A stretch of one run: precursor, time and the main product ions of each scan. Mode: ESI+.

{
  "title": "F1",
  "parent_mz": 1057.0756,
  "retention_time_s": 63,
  "mz": [307.1592, 393.1470, 490.4704, 553.8741, 609.8956, 641.0014, 660.7922, 857.8220, 904.8660, 922.0010, 923.0046, 944.0046, 944.9793, 945.9998, 999.2382, 1008.0170, 1016.7025, 1029.9456],
  "abundance": [12, 15, 15, 17, 11, 7, 6, 10, 8, 9, 7, 100, 13, 10, 6, 8, 7, 8]
}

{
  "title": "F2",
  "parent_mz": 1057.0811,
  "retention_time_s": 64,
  "mz": [281.0439, 421.9017, 506.1116, 519.9819, 579.4633, 606.9380, 708.1685, 740.9719, 767.3568, 781.0153, 805.8808, 922.0522, 922.9952, 944.0054, 945.0082, 959.1433, 960.9339, 1013.9324],
  "abundance": [20, 14, 21, 14, 16, 12, 11, 14, 12, 15, 11, 12, 14, 100, 19, 11, 12, 19]
}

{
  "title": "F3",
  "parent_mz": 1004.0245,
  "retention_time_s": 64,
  "mz": [476.8045, 484.9400, 508.4977, 514.8420, 523.9727, 549.9404, 599.7931, 638.8105, 647.2205, 654.2037, 737.7288, 745.1836, 815.7523, 922.0155, 943.9893, 944.9862, 946.0126, 989.9628],
  "abundance": [8, 5, 9, 10, 8, 7, 10, 9, 12, 5, 11, 6, 6, 7, 100, 7, 11, 8]
}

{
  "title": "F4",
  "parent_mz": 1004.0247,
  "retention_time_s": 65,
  "mz": [250.1621, 363.8933, 431.0809, 514.8786, 567.9127, 655.9920, 658.7921, 751.9275, 776.8531, 781.8073, 808.7745, 868.0738, 907.1022, 921.9928, 923.0280, 943.9980, 944.1265, 945.0073],
  "abundance": [11, 9, 6, 8, 6, 6, 5, 7, 6, 7, 12, 5, 6, 12, 8, 100, 8, 20]
}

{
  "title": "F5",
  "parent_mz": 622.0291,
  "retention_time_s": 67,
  "mz": [322.0381, 384.8502, 409.8778, 436.3472, 442.6995, 448.8996, 476.9887, 477.7629, 477.9874, 494.7445, 502.8658, 531.1270, 541.0060, 550.2246, 558.0160, 576.4622, 585.1828, 622.0262],
  "abundance": [9, 7, 6, 14, 6, 7, 6, 12, 19, 8, 9, 11, 21, 8, 16, 11, 7, 100]
}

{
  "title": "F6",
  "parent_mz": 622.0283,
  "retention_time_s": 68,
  "mz": [278.1420, 285.9698, 303.1145, 315.9378, 382.9839, 400.8774, 418.3071, 430.0042, 458.4912, 477.9783, 495.9987, 540.0081, 541.0115, 551.0596, 558.0153, 559.0081, 594.0600, 622.0311],
  "abundance": [13, 11, 13, 11, 15, 10, 10, 10, 11, 12, 12, 21, 14, 11, 16, 12, 15, 100]
}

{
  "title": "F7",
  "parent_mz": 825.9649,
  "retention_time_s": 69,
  "mz": [396.9314, 440.1754, 550.7703, 553.1730, 577.7723, 591.1260, 638.8201, 656.7275, 660.1160, 698.7323, 733.0869, 803.7935, 822.0088, 825.9697],
  "abundance": [8, 12, 7, 12, 10, 13, 8, 13, 9, 6, 6, 5, 8, 100]
}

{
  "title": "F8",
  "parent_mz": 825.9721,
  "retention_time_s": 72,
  "mz": [299.9314, 320.0729, 376.0700, 464.1428, 504.9252, 513.2698, 556.8847, 570.6841, 591.3795, 594.0774, 620.7842, 694.9528, 695.9276, 716.9371, 728.9323, 762.8080, 822.0336, 825.9670],
  "abundance": [5, 6, 6, 5, 5, 12, 6, 6, 6, 8, 6, 9, 5, 6, 7, 7, 5, 100]
}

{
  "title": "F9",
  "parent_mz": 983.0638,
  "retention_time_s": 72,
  "mz": [213.0679, 381.4554, 413.4840, 422.4990, 486.9552, 503.1103, 625.3770, 682.3326, 688.8579, 714.1397, 748.5371, 750.7226, 836.0204, 854.9431, 877.5513, 922.0201, 923.0104, 943.9886],
  "abundance": [16, 15, 21, 14, 12, 13, 13, 12, 17, 12, 24, 12, 13, 15, 18, 100, 25, 34]
}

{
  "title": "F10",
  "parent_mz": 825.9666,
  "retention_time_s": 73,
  "mz": [300.9253, 354.8587, 472.6589, 541.4066, 547.7070, 558.7847, 586.6824, 590.8336, 597.8481, 638.7094, 665.9186, 685.0692, 693.9392, 694.0004, 789.8546, 822.0277, 823.0330, 825.9685],
  "abundance": [6, 15, 9, 10, 11, 10, 6, 11, 9, 9, 11, 7, 9, 7, 8, 18, 12, 100]
}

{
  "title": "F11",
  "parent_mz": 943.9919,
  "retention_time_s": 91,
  "mz": [386.4660, 390.4307, 424.4771, 441.5013, 442.4814, 602.9387, 641.9035, 658.9067, 689.8768, 692.7455, 721.6611, 724.6234, 735.4447, 736.7387, 752.4979, 813.0474, 904.0510, 943.9909],
  "abundance": [6, 5, 6, 6, 5, 3, 4, 3, 4, 4, 7, 4, 5, 3, 3, 4, 4, 100]
}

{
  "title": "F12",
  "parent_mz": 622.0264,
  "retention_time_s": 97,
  "mz": [172.9002, 290.0006, 307.0381, 330.9948, 331.9478, 339.0154, 341.2357, 347.9753, 398.8685, 410.8005, 436.7855, 439.8658, 490.8404, 540.0095, 541.0037, 558.0152, 575.0790, 622.0295],
  "abundance": [9, 8, 7, 11, 6, 15, 7, 10, 7, 6, 7, 6, 7, 18, 14, 27, 9, 100]
}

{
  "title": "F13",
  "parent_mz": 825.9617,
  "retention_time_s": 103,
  "mz": [211.0054, 309.1584, 334.9244, 365.0998, 415.2662, 458.9532, 501.7950, 558.5328, 581.9010, 618.8384, 624.0978, 660.9767, 720.9762, 749.0644, 806.7247, 822.0073, 823.0223, 825.9665],
  "abundance": [21, 13, 20, 15, 11, 14, 15, 17, 16, 14, 11, 10, 13, 11, 11, 24, 18, 100]
}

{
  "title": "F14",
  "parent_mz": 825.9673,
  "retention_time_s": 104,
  "mz": [272.0249, 329.9789, 350.1078, 458.9121, 477.1419, 488.7811, 501.1590, 524.9406, 592.8232, 599.7163, 608.6349, 664.1539, 675.2721, 782.0874, 821.0087, 822.0239, 823.0269, 825.9637],
  "abundance": [14, 12, 17, 11, 12, 10, 9, 10, 11, 13, 9, 9, 8, 12, 7, 19, 13, 100]
}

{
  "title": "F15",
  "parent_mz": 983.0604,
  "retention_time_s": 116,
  "mz": [216.1032, 386.8372, 509.1628, 538.4582, 642.2079, 674.7243, 680.8816, 728.6505, 745.7950, 812.7299, 852.9353, 860.9224, 875.6367, 922.0092, 923.0083, 929.1999, 944.0001, 945.1053],
  "abundance": [18, 17, 14, 13, 9, 13, 9, 9, 8, 11, 8, 15, 8, 100, 13, 9, 8, 11]
}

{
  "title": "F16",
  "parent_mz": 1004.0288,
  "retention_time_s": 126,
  "mz": [215.0270, 380.9605, 395.4776, 602.1636, 621.0144, 644.0331, 706.7853, 746.6758, 769.8084, 809.0159, 857.2411, 866.0323, 896.1383, 943.9892, 944.8104, 944.9843, 947.0845, 972.9055],
  "abundance": [15, 10, 11, 10, 7, 10, 9, 6, 7, 7, 9, 12, 8, 100, 8, 9, 9, 11]
}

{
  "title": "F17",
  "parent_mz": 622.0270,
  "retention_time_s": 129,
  "mz": [250.8471, 351.9528, 363.0164, 386.0035, 393.9871, 422.9563, 432.9407, 433.4932, 450.9915, 475.0358, 478.0477, 479.0779, 499.8863, 506.9533, 537.0695, 540.0174, 558.0190, 622.0353],
  "abundance": [12, 14, 12, 10, 13, 10, 9, 14, 13, 9, 12, 12, 10, 9, 10, 25, 19, 100]
}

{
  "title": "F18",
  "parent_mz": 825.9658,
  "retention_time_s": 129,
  "mz": [215.0312, 323.9197, 461.0905, 493.8927, 503.0251, 610.8021, 618.0369, 651.9152, 657.3743, 659.0526, 666.9426, 691.8981, 693.9790, 696.9407, 718.8790, 720.7416, 822.0160, 825.9639],
  "abundance": [15, 10, 9, 7, 12, 8, 8, 6, 9, 10, 11, 9, 12, 9, 11, 7, 17, 100]
}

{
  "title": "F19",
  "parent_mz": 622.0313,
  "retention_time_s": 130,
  "mz": [233.0760, 284.9933, 356.9153, 405.9517, 407.1315, 448.8103, 475.9895, 479.5550, 480.0862, 513.1143, 521.9377, 540.0110, 558.0116, 573.2446, 578.2918, 608.2435, 620.2787, 622.0339],
  "abundance": [8, 10, 9, 7, 6, 7, 8, 11, 7, 6, 6, 13, 16, 6, 9, 7, 8, 100]
}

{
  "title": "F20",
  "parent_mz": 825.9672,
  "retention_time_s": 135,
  "mz": [204.1083, 464.9254, 492.4141, 500.9224, 502.9495, 511.2632, 583.9285, 635.0159, 651.8555, 658.8174, 659.6393, 670.7706, 688.1558, 688.8795, 756.1088, 822.0007, 823.0226, 825.9661],
  "abundance": [14, 11, 17, 17, 13, 10, 14, 13, 10, 11, 22, 18, 21, 13, 14, 15, 10, 100]
}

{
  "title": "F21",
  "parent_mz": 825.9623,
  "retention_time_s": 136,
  "mz": [271.0881, 283.1150, 292.1335, 422.8672, 557.9960, 571.8855, 580.6917, 582.9258, 631.8399, 635.0758, 641.0070, 661.8967, 671.9046, 686.9116, 691.9524, 822.0082, 823.0157, 825.9611],
  "abundance": [10, 10, 7, 6, 7, 8, 10, 14, 8, 9, 6, 8, 7, 9, 8, 23, 7, 100]
}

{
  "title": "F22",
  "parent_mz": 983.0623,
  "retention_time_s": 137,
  "mz": [452.5470, 482.0645, 607.0657, 626.6884, 681.8641, 724.7454, 730.7479, 756.7307, 765.4028, 796.7640, 828.5717, 830.8070, 922.0139, 922.1008, 923.0156, 943.9758, 945.0004, 961.8269],
  "abundance": [25, 11, 14, 19, 9, 10, 16, 15, 9, 16, 9, 11, 100, 10, 30, 12, 10, 15]
}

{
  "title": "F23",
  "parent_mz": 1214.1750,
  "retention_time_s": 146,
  "mz": [289.1405, 291.1561, 292.2300, 293.1726, 294.2062, 295.0621, 295.1722, 309.1697, 535.3715, 595.1512, 622.3204, 689.0420, 922.9863, 944.0031, 944.0527, 945.9861, 952.8907, 997.3264],
  "abundance": [8, 84, 6, 100, 6, 8, 7, 9, 8, 9, 6, 6, 6, 45, 17, 12, 8, 7]
}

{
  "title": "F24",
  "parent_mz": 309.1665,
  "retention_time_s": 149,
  "mz": [186.0397, 187.1484, 190.9870, 207.0967, 224.0443, 227.0232, 238.9898, 263.0791, 270.9602, 271.2518, 287.1365, 298.0969, 307.0909, 309.1658],
  "abundance": [13, 9, 6, 8, 12, 14, 16, 7, 4, 7, 4, 12, 22, 100]
}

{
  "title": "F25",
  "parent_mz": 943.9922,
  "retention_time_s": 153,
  "mz": [442.4652, 480.4776, 484.9234, 502.7956, 505.9782, 589.4431, 670.1068, 689.0504, 704.3089, 723.5418, 752.5164, 757.3282, 759.8794, 820.7246, 840.3320, 863.0676, 901.9904, 943.9997],
  "abundance": [8, 7, 5, 5, 5, 10, 6, 9, 6, 7, 5, 6, 5, 7, 6, 7, 6, 100]
}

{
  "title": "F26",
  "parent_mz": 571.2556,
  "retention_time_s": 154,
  "mz": [226.0229, 227.0183, 243.1681, 292.1497, 293.1746, 294.1678, 301.0721, 302.0654, 302.0822, 321.0601, 338.0510, 344.9550, 356.9248, 370.9301, 382.7021, 440.0379, 471.1487, 508.1597],
  "abundance": [18, 8, 5, 6, 23, 11, 100, 6, 6, 7, 6, 5, 12, 7, 9, 10, 8, 5]
}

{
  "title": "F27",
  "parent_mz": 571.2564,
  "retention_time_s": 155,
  "mz": [284.1371, 291.1184, 291.1900, 293.1706, 294.1744, 300.9088, 301.0732, 301.2584, 302.0766, 303.0603, 303.0821, 310.0559, 355.2232, 366.7850, 424.5128, 437.1023, 437.7834, 439.7564],
  "abundance": [7, 11, 8, 96, 22, 8, 100, 10, 20, 8, 8, 7, 7, 10, 10, 10, 9, 9]
}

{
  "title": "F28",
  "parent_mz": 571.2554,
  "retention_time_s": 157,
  "mz": [226.0226, 226.1673, 293.1762, 294.1758, 296.0903, 301.0737, 302.0726, 303.0612, 303.0917, 445.0766, 501.9243],
  "abundance": [9, 5, 44, 6, 5, 100, 27, 9, 5, 4, 4]
}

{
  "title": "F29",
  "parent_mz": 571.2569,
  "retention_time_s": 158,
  "mz": [235.0577, 291.1613, 293.1716, 294.1784, 294.1994, 301.0728, 302.0753, 361.9753, 443.0548, 462.0577],
  "abundance": [5, 6, 46, 5, 4, 100, 22, 5, 5, 5]
}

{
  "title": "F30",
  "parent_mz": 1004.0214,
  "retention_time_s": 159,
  "mz": [293.1680, 302.0712, 309.1701, 470.9449, 474.0914, 475.0675, 682.9449, 704.7512, 705.9913, 708.5417, 723.0098, 737.0337, 751.2055, 794.0215, 840.1576, 845.9975, 922.0090, 943.9954],
  "abundance": [15, 19, 18, 14, 16, 17, 15, 17, 32, 18, 16, 14, 13, 16, 14, 15, 26, 100]
}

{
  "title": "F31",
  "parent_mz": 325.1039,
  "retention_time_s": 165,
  "mz": [178.0471, 187.0226, 189.0649, 191.0786, 198.9966, 206.0662, 209.0859, 219.0751, 227.0682, 235.0719, 246.9798, 251.1060, 252.1055, 276.9026, 295.0838, 301.0026, 307.0910, 323.1513],
  "abundance": [13, 14, 44, 13, 24, 17, 17, 14, 29, 100, 16, 48, 18, 14, 19, 18, 27, 16]
}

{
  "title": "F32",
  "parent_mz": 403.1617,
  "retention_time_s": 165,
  "mz": [182.0071, 188.0241, 220.0971, 222.1115, 224.0543, 247.1132, 252.0738, 260.9516, 261.1134, 270.8994, 285.0922, 289.0932, 291.0966, 304.9366, 324.0612, 324.1205, 327.1771, 368.8477],
  "abundance": [9, 9, 100, 10, 17, 11, 11, 12, 14, 13, 10, 13, 10, 11, 9, 9, 16, 9]
}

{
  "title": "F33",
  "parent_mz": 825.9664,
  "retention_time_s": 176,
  "mz": [241.1367, 325.1693, 327.0134, 342.9707, 361.0065, 401.1554, 422.0229, 503.8986, 526.5402, 620.9028, 624.9522, 635.8248, 646.9805, 660.9117, 691.0105, 697.5905, 822.0150, 825.9604],
  "abundance": [16, 17, 14, 16, 10, 13, 12, 11, 14, 11, 11, 13, 11, 11, 11, 12, 41, 100]
}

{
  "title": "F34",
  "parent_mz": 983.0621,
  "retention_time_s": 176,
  "mz": [225.0426, 311.2038, 473.0168, 499.9947, 523.5146, 593.6927, 642.1065, 691.0670, 706.3185, 726.9620, 736.7161, 811.1691, 828.4327, 838.0829, 922.0210, 923.0192, 943.9732, 962.2083],
  "abundance": [11, 17, 12, 15, 15, 15, 11, 15, 12, 11, 11, 14, 21, 16, 100, 27, 11, 11]
}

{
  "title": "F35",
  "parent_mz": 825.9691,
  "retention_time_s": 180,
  "mz": [329.0623, 342.9724, 351.0744, 407.2394, 450.7227, 531.7812, 533.8461, 599.4576, 612.9938, 620.9718, 646.3821, 655.2125, 668.1100, 696.1243, 746.7245, 785.1051, 822.0117, 825.9691],
  "abundance": [12, 9, 10, 14, 10, 9, 11, 10, 10, 10, 18, 10, 14, 12, 13, 11, 18, 100]
}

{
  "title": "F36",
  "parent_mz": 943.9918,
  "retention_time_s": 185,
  "mz": [293.1748, 353.0009, 395.4799, 407.9062, 424.9735, 482.9807, 489.4929, 620.5400, 640.8851, 643.5026, 704.0336, 722.1906, 723.9566, 765.9338, 789.9935, 814.0963, 902.0146, 943.9899],
  "abundance": [7, 7, 8, 8, 10, 8, 6, 6, 6, 7, 6, 7, 6, 6, 16, 7, 11, 100]
}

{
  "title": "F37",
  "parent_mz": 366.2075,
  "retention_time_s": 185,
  "mz": [208.0977, 213.1321, 215.9745, 220.1067, 224.0954, 233.1391, 251.1510, 261.1338, 262.1336, 279.1458, 284.2914, 287.1822, 291.1477, 293.1531, 307.1822, 309.0897, 309.1576, 321.1205],
  "abundance": [100, 7, 7, 23, 9, 23, 24, 63, 12, 23, 11, 9, 8, 7, 11, 8, 48, 11]
}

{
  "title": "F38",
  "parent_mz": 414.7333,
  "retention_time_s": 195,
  "mz": [200.0936, 201.1257, 213.1239, 233.1407, 251.1501, 261.1320, 279.1441, 281.1586, 289.0921, 309.1573, 310.1647, 337.2047, 369.2601, 376.2006, 377.1994, 377.9475, 388.2026, 394.2496],
  "abundance": [11, 11, 18, 32, 22, 37, 20, 19, 14, 59, 20, 9, 9, 100, 23, 13, 10, 18]
}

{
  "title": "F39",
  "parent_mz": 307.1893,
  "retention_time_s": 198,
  "mz": [182.9995, 201.0798, 228.1106, 237.1987, 238.0745, 252.8825, 275.1648, 288.0427, 289.1752, 290.1770, 307.1876],
  "abundance": [8, 9, 7, 8, 11, 9, 15, 11, 44, 6, 100]
}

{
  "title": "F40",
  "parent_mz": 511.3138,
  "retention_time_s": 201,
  "mz": [211.1404, 213.1228, 216.8695, 218.1688, 230.0825, 239.1298, 271.1954, 277.0005, 309.1624, 314.0048, 324.1016, 330.0171, 342.0401, 343.9562, 353.1032, 371.0274, 396.2279, 401.1633],
  "abundance": [10, 100, 11, 10, 16, 11, 9, 15, 12, 10, 9, 9, 12, 12, 10, 11, 10, 10]
}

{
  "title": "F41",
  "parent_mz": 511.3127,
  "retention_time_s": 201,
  "mz": [184.1444, 203.1202, 204.1051, 211.1287, 213.1219, 214.1258, 227.1367, 275.0943, 299.1923, 304.9798, 305.1017, 331.0625, 341.0496, 354.8212, 364.2246, 405.1541, 417.2776, 451.2073],
  "abundance": [9, 9, 16, 7, 100, 13, 9, 6, 8, 7, 6, 7, 8, 8, 14, 6, 9, 6]
}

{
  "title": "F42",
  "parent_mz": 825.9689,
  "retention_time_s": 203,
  "mz": [215.0233, 281.0757, 322.1737, 333.0257, 359.0236, 371.1173, 399.1428, 439.9143, 464.8124, 478.9241, 520.9223, 540.0959, 575.2321, 601.0795, 644.2572, 680.2780, 701.0141, 822.0082],
  "abundance": [63, 76, 64, 74, 48, 73, 59, 49, 98, 83, 59, 93, 67, 74, 63, 55, 100, 67]
}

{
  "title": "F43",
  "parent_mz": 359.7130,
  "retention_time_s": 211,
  "mz": [202.0972, 203.9351, 208.9870, 216.1207, 239.1398, 244.7800, 251.0752, 259.0679, 266.0895, 277.0886, 288.2419, 293.1482, 315.6580, 337.1718, 337.6659, 341.2411, 354.2307, 358.1527],
  "abundance": [41, 64, 63, 43, 43, 33, 68, 36, 41, 65, 43, 41, 40, 100, 47, 37, 34, 43]
}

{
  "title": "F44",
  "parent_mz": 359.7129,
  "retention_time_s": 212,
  "mz": [184.0864, 189.0889, 216.1231, 233.1712, 242.1432, 243.9983, 244.1183, 257.1422, 259.1524, 276.0198, 276.9053, 284.1292, 286.0363, 293.1470, 301.9279, 311.1256, 318.1138, 337.1848],
  "abundance": [78, 56, 90, 58, 55, 53, 45, 61, 65, 48, 48, 44, 46, 53, 52, 44, 65, 100]
}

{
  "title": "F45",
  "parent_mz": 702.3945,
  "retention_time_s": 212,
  "mz": [213.0810, 288.1453, 319.1197, 358.8470, 395.9936, 417.9966, 424.5054, 433.0787, 436.9716, 437.9810, 501.1351, 502.6099, 563.0658, 618.1353, 644.9236, 647.5883, 688.2025, 702.3970],
  "abundance": [13, 16, 16, 15, 12, 13, 18, 12, 13, 17, 13, 21, 21, 14, 13, 20, 13, 100]
}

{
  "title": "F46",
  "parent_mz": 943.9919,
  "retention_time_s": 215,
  "mz": [217.0531, 292.1606, 348.9857, 386.4732, 424.4763, 525.9400, 558.9521, 609.0203, 643.7935, 659.0550, 662.2893, 673.9929, 727.9675, 751.4954, 760.8725, 762.9493, 779.5746, 943.9903],
  "abundance": [10, 8, 11, 8, 29, 10, 8, 8, 6, 6, 6, 6, 8, 6, 7, 7, 9, 100]
}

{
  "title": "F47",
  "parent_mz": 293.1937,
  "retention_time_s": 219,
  "mz": [184.1234, 194.0840, 202.1075, 212.0956, 218.0990, 230.1077, 231.1147, 235.1848, 236.0107, 244.0830, 248.1187, 249.1210, 257.1144, 267.1058, 268.0848, 277.0929, 277.1685, 291.1187],
  "abundance": [21, 31, 40, 56, 16, 91, 13, 16, 13, 14, 100, 14, 32, 13, 12, 20, 16, 13]
}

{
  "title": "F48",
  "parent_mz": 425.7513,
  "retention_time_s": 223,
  "mz": [177.1767, 207.8769, 210.9057, 217.1125, 218.0963, 220.0945, 235.0573, 237.9562, 240.1118, 284.1339, 326.8213, 355.0510, 368.0206, 371.2435, 381.1982, 382.1296, 391.2289, 403.2126],
  "abundance": [53, 24, 35, 34, 47, 42, 32, 37, 57, 66, 33, 34, 49, 29, 33, 33, 31, 100]
}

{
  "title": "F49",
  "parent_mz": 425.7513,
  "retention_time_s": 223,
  "mz": [177.1113, 220.1178, 243.1223, 265.1462, 277.0976, 283.1277, 285.1308, 307.1137, 332.1178, 365.2046, 375.0677, 377.0391, 397.0452, 406.0229, 406.2095, 407.2020, 409.1790, 419.2198],
  "abundance": [59, 41, 47, 68, 53, 100, 42, 39, 50, 53, 52, 47, 64, 61, 63, 56, 39, 59]
}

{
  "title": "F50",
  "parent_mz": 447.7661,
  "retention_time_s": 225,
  "mz": [166.0932, 202.0852, 235.1451, 242.1061, 255.1800, 257.1489, 258.1579, 277.0900, 284.1408, 304.8758, 306.1591, 314.1284, 331.1716, 349.0887, 391.1875, 414.9444, 425.2225, 441.0995],
  "abundance": [59, 50, 51, 56, 75, 97, 90, 69, 46, 57, 48, 52, 79, 46, 70, 55, 100, 45]
}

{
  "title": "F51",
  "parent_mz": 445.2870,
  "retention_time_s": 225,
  "mz": [177.1088, 178.0533, 178.1146, 216.1208, 253.1552, 278.0254, 278.9814, 310.3040, 321.0169, 346.0494, 357.0058, 386.0945, 393.1588, 403.2141, 412.0417, 425.7201, 426.0515, 428.0837],
  "abundance": [45, 100, 36, 33, 38, 49, 42, 32, 39, 37, 33, 36, 34, 49, 34, 35, 41, 34]
}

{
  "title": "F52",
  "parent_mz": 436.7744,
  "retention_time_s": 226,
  "mz": [168.1015, 240.0187, 266.9174, 279.0964, 283.1729, 298.1212, 307.1356, 321.1440, 331.1688, 332.0166, 333.1032, 345.0889, 356.9282, 361.0446, 381.0436, 392.1946, 417.1218, 435.2298],
  "abundance": [89, 71, 51, 66, 53, 57, 94, 71, 58, 80, 76, 71, 53, 58, 57, 49, 60, 100]
}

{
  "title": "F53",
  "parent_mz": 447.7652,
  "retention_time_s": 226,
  "mz": [193.0649, 199.1060, 239.1374, 260.9651, 262.1260, 283.0610, 306.1630, 324.0909, 331.1744, 352.1142, 360.0461, 367.9215, 374.9829, 389.0828, 401.4690, 406.0931, 425.2268, 445.2220],
  "abundance": [55, 54, 100, 42, 53, 42, 38, 44, 41, 47, 48, 40, 45, 51, 51, 46, 68, 43]
}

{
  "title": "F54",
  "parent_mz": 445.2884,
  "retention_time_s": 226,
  "mz": [178.1097, 192.0681, 193.0409, 239.1435, 246.1306, 255.1241, 266.0812, 282.1812, 284.0846, 303.1429, 304.0399, 306.1537, 334.2014, 336.9546, 337.1766, 375.2204, 391.1944, 425.2065],
  "abundance": [100, 76, 70, 70, 97, 84, 75, 80, 85, 80, 73, 94, 85, 71, 77, 77, 68, 74]
}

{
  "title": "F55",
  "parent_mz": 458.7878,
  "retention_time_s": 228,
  "mz": [177.1121, 179.0682, 188.0974, 202.0693, 212.1075, 214.1371, 234.9344, 281.1516, 284.0704, 287.1407, 292.9580, 301.0761, 311.0960, 347.0642, 348.2681, 357.3472, 368.1243, 368.8560],
  "abundance": [93, 65, 84, 91, 85, 77, 80, 85, 100, 90, 87, 74, 71, 76, 87, 98, 77, 66]
}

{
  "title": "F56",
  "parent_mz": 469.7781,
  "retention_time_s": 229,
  "mz": [199.0978, 221.1347, 231.0523, 240.1127, 253.1689, 261.1381, 331.1703, 335.0436, 335.1212, 347.1745, 348.1715, 350.6895, 390.1753, 391.1897, 396.1717, 424.4291, 425.2410, 447.2294],
  "abundance": [80, 70, 70, 68, 66, 77, 81, 71, 79, 84, 84, 100, 67, 70, 76, 63, 80, 93]
}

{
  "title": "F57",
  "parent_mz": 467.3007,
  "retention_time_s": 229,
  "mz": [214.1290, 215.1456, 218.1003, 221.1359, 239.1504, 277.0960, 283.1745, 290.9822, 311.0940, 331.1671, 342.2384, 344.1221, 365.1425, 375.2027, 419.2240, 431.2410, 434.9122, 448.7499],
  "abundance": [54, 54, 100, 76, 37, 44, 45, 37, 44, 42, 37, 38, 72, 40, 50, 40, 51, 54]
}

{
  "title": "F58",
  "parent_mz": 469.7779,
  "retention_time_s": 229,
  "mz": [173.0906, 177.1066, 200.0341, 201.0113, 208.1006, 223.1078, 233.0638, 306.1434, 309.1740, 328.6642, 338.0973, 342.9560, 345.1236, 374.9937, 391.1975, 393.2062, 424.9178, 437.2353],
  "abundance": [55, 84, 53, 55, 94, 100, 62, 85, 57, 63, 72, 53, 67, 54, 67, 66, 56, 53]
}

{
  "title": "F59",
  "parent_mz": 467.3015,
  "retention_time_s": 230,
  "mz": [200.8988, 207.1198, 208.0976, 240.1093, 241.1145, 261.9959, 300.8955, 325.9833, 404.9391, 407.2880, 408.7870, 414.8396, 415.1586, 425.6936, 447.7488, 448.2403, 450.2915, 464.2482],
  "abundance": [66, 85, 72, 80, 92, 86, 92, 86, 98, 86, 65, 65, 66, 89, 92, 92, 100, 80]
}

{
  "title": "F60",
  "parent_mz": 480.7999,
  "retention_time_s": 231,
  "mz": [201.0388, 227.0538, 263.0873, 267.1600, 292.9122, 304.9121, 309.1899, 320.0305, 325.1996, 337.2052, 344.8549, 389.8110, 392.1903, 393.0629, 400.6614, 441.2257, 449.2126, 473.2417],
  "abundance": [100, 55, 95, 62, 80, 71, 75, 57, 55, 87, 72, 60, 75, 73, 77, 74, 64, 71]
}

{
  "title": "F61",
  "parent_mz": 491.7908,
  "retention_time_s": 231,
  "mz": [176.0700, 177.1132, 188.1042, 199.0937, 233.1304, 240.1107, 243.1189, 245.0742, 259.1165, 305.0818, 305.1630, 349.1830, 363.0345, 391.1930, 415.2556, 435.2156, 463.2599, 481.2617],
  "abundance": [40, 80, 53, 37, 38, 50, 51, 41, 57, 56, 100, 47, 41, 39, 43, 46, 56, 51]
}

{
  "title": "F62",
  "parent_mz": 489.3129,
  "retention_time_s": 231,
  "mz": [183.1145, 196.0826, 205.1437, 211.1173, 222.1400, 240.1101, 246.7936, 249.1191, 261.1750, 275.1647, 284.1375, 284.8932, 338.7912, 353.0879, 393.2026, 439.1911, 442.1159, 469.7585],
  "abundance": [48, 85, 54, 100, 51, 70, 68, 64, 52, 50, 70, 66, 54, 63, 52, 54, 53, 54]
}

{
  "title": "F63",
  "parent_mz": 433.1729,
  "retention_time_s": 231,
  "mz": [209.1550, 228.0557, 237.0569, 257.1225, 260.9125, 273.0352, 281.0725, 312.1592, 315.9879, 331.2190, 337.0556, 337.2127, 371.1906, 376.8959, 377.0426, 396.3875, 431.1771, 433.1777],
  "abundance": [13, 8, 8, 13, 10, 6, 16, 9, 6, 9, 6, 10, 6, 6, 7, 9, 11, 100]
}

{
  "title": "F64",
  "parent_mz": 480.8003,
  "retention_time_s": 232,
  "mz": [191.0838, 227.0297, 255.0118, 261.1474, 268.0936, 272.1077, 287.1447, 293.1397, 295.8803, 325.0499, 333.0876, 334.2319, 391.1939, 405.8448, 408.1413, 429.2970, 430.2171, 447.0181],
  "abundance": [87, 89, 96, 75, 100, 79, 68, 67, 89, 75, 75, 72, 75, 81, 66, 72, 71, 74]
}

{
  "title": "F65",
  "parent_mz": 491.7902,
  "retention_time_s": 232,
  "mz": [177.1132, 186.0863, 199.1230, 221.1416, 288.9214, 290.8321, 302.0993, 318.8846, 336.0362, 359.1340, 376.2076, 404.1223, 415.1749, 437.2332, 453.2233, 454.2222, 467.1505, 469.2370],
  "abundance": [63, 55, 61, 53, 53, 52, 52, 83, 49, 62, 52, 73, 66, 87, 50, 66, 50, 100]
}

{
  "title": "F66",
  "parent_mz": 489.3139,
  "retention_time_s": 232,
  "mz": [229.1518, 273.1331, 287.1263, 287.1595, 306.9079, 327.2351, 334.8669, 347.8295, 353.2123, 380.0321, 392.1959, 394.9890, 407.1489, 412.7610, 419.2159, 432.1950, 469.2285, 486.9991],
  "abundance": [66, 53, 77, 74, 62, 54, 62, 71, 70, 69, 64, 54, 60, 62, 60, 61, 100, 53]
}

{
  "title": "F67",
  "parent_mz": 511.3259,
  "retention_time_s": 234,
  "mz": [221.1426, 240.1107, 257.9821, 274.1587, 305.1496, 319.1270, 321.9775, 327.1377, 333.1061, 363.0583, 377.8851, 414.4832, 419.0582, 464.2528, 479.2481, 489.5014, 491.2603, 498.2356],
  "abundance": [100, 75, 65, 54, 71, 65, 91, 53, 69, 55, 55, 64, 64, 59, 75, 63, 59, 73]
}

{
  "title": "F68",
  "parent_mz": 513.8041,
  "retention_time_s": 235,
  "mz": [239.0667, 321.1369, 327.1448, 328.0814, 329.1254, 331.1723, 375.2032, 391.1929, 393.6819, 403.1630, 415.1564, 419.0119, 438.9592, 447.2234, 464.9321, 475.2683, 493.1364, 511.2597],
  "abundance": [62, 56, 54, 81, 60, 62, 51, 50, 49, 81, 49, 49, 61, 100, 66, 53, 53, 51]
}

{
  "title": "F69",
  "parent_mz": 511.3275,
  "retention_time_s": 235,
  "mz": [177.1173, 188.1471, 257.1076, 270.0285, 284.9608, 312.9663, 348.0917, 350.0979, 352.9688, 375.1955, 377.9844, 382.0247, 386.4642, 391.1955, 395.9952, 404.4734, 413.9133, 437.1798],
  "abundance": [43, 47, 47, 85, 52, 52, 69, 46, 46, 100, 57, 57, 44, 47, 51, 45, 63, 60]
}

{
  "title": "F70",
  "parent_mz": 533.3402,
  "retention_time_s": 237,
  "mz": [188.1066, 220.1242, 221.1369, 260.0875, 281.1582, 287.1963, 327.1920, 370.9910, 412.4166, 421.9640, 434.1693, 437.2345, 437.8414, 438.1304, 452.9245, 455.9820, 476.0205, 479.0183],
  "abundance": [65, 66, 81, 69, 60, 61, 94, 67, 71, 58, 62, 100, 69, 61, 63, 58, 58, 65]
}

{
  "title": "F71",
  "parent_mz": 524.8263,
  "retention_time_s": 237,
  "mz": [185.1023, 228.0258, 239.1468, 243.0216, 245.0341, 254.1870, 293.0676, 295.1161, 319.0659, 399.8639, 404.2012, 409.2278, 417.0433, 457.0469, 479.1248, 504.3522, 507.2932, 523.2653],
  "abundance": [80, 93, 92, 79, 100, 77, 75, 96, 84, 74, 76, 85, 77, 83, 89, 88, 78, 74]
}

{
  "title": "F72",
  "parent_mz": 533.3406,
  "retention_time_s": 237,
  "mz": [177.1149, 219.1228, 221.1356, 222.9182, 249.1438, 310.1983, 322.9469, 323.1472, 337.0988, 355.1234, 376.0287, 390.1166, 456.0133, 463.2448, 485.2955, 513.2732, 519.1453, 531.3253],
  "abundance": [87, 80, 94, 64, 74, 67, 73, 70, 88, 68, 63, 68, 70, 73, 100, 65, 63, 63]
}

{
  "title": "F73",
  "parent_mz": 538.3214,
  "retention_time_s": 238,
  "mz": [277.1601, 294.2142, 303.1527, 352.0610, 365.1989, 366.8912, 370.1061, 387.0663, 395.0975, 400.7029, 405.2909, 406.8898, 411.0352, 457.1060, 465.2476, 483.2843, 497.1833, 535.7787],
  "abundance": [46, 59, 65, 51, 82, 48, 78, 66, 62, 59, 56, 59, 57, 59, 47, 52, 74, 100]
}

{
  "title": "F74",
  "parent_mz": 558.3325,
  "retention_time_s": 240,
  "mz": [188.0720, 195.1264, 202.1442, 216.0838, 221.1404, 254.1489, 262.9358, 301.0782, 306.2534, 325.8766, 359.1652, 392.1017, 399.1754, 400.1101, 424.9832, 489.4856, 496.0356, 556.2366],
  "abundance": [56, 60, 54, 55, 69, 58, 65, 100, 60, 57, 58, 71, 55, 55, 81, 87, 86, 69]
}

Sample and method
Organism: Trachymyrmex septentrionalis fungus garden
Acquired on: maXis
This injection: method: C18 reversed phase, ESI, maXis Q-TOF; material: fungus garden; extract: dichloromethane/methanol
Data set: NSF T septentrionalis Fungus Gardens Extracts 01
